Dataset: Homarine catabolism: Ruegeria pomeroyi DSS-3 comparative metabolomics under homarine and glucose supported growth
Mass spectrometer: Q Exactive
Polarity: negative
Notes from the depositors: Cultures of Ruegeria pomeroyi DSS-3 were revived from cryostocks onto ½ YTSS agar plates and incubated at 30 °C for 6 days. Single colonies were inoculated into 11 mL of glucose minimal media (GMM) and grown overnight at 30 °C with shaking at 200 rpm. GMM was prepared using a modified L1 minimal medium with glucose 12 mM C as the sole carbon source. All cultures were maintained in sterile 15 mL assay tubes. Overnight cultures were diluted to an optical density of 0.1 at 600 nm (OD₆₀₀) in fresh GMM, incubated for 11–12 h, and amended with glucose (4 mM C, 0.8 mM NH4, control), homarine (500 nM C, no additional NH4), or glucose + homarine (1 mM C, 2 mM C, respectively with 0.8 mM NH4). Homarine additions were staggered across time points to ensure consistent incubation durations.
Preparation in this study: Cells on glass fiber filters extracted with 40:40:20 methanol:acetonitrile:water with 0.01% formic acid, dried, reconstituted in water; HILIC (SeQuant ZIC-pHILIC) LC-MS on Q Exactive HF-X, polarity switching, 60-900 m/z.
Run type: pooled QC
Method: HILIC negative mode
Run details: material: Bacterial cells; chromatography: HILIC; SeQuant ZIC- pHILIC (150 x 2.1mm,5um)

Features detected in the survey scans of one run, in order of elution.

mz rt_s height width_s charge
84.019 510 8.1e4 2 -
123.055 510 8.0e4 8 -
147.067 510 7.5e4 2 -
157.051 510 7.5e4 2 -
159.067 510 7.4e4 3 -
150.066 510 7.1e4 4 -
186.078 510 6.4e4 2 -
202.073 510 5.7e4 2 -
92.024 510 1.7e5 8 -
82.029 510 1.3e5 18 -
95.024 510 6.2e4 4 -
130.956 511 1.7e5 8 -
92.927 512 3.3e5 9 -
98.948 512 2.3e5 4 -
167.836 512 2.4e5 39 -
61.001 513 9.3e4 4 -
61.036 513 6.2e4 1 -
107.043 514 1.1e5 2 -
131.035 514 1.0e5 2 -
122.035 514 6.8e4 3 -
61.016 515 8.8e4 2 -
214.081 516 5.7e4 2 -
151.025 516 8.9e4 18 -
197.807 517 2.7e5 1 -
195.810 517 2.0e5 1 -
61.017 517 1.4e5 4 -
199.804 517 1.1e5 1 -
214.081 518 6.0e4 2 -
61.002 519 7.2e4 1 -
242.103 519 5.9e4 25 -
61.017 519 1.1e5 2 -
96.921 519 7.1e4 10 -
107.024 519 7.4e4 2 -
66.009 519 5.9e4 1 -
100.945 520 8.2e4 13 -
328.168 521 8.6e4 23 -
258.837 521 7.2e4 21 -
92.024 521 2.0e5 2 -
145.051 521 1.9e5 2 -
120.056 521 1.4e5 2 -
121.051 521 1.3e5 2 -
82.040 521 1.3e5 6 -
68.013 521 1.3e5 2 -
136.050 521 1.2e5 2 -
148.051 521 1.1e5 1 -
131.035 521 1.1e5 2 -
130.040 521 1.1e5 2 -
110.035 521 1.0e5 2 -
163.062 521 1.0e5 2 -
122.035 521 9.4e4 1 -
157.051 521 9.2e4 1 -
65.997 521 9.1e4 7 -
118.040 521 8.9e4 1 -
124.050 521 8.2e4 2 -
159.067 521 8.1e4 2 -
96.921 521 7.1e4 1 -
66.008 521 6.9e4 2 -
175.062 521 5.9e4 1 -
186.078 521 5.8e4 2 -
98.948 522 2.2e5 3 -
108.019 522 6.1e4 2 -
61.017 522 8.6e4 2 -
124.121 522 8.3e4 18 -
237.124 523 1.7e5 33 -
98.948 525 2.0e5 4 -
61.017 525 1.1e5 1 -
110.035 525 6.7e4 4 -
132.953 526 1.6e5 20 -
107.036 526 1.7e5 2 -
293.114 527 8.2e4 18 -
191.013 527 6.1e4 12 -
61.016 527 1.1e5 1 -
136.012 528 8.5e4 11 -
189.015 528 1.7e5 13 -
188.092 528 1.4e5 21 -
96.984 528 8.1e4 17 -
61.017 529 1.6e5 2 -
259.130 529 3.4e5 24 -
70.945 531 1.9e5 12 -
223.028 531 6.5e4 25 -
110.035 531 9.7e4 2 -
66.008 531 6.8e4 2 -
186.078 531 6.7e4 2 -
225.026 531 6.3e4 27 -
96.921 531 9.8e4 11 -
131.035 531 7.8e4 2 -
130.995 532 7.8e4 33 -
61.017 532 1.4e5 2 -
112.984 533 2.3e5 20 -
61.017 533 1.9e5 2 -
61.001 533 7.6e4 9 -
311.912 533 6.9e4 23 -
138.889 533 1.1e5 90 -
70.945 534 2.1e5 3 -
128.998 534 1.1e5 45 -
314.905 534 1.1e5 22 -
336.898 535 9.2e4 20 -
187.097 535 6.2e4 15 -
112.984 535 2.7e5 2 -
214.080 536 5.7e4 19 -
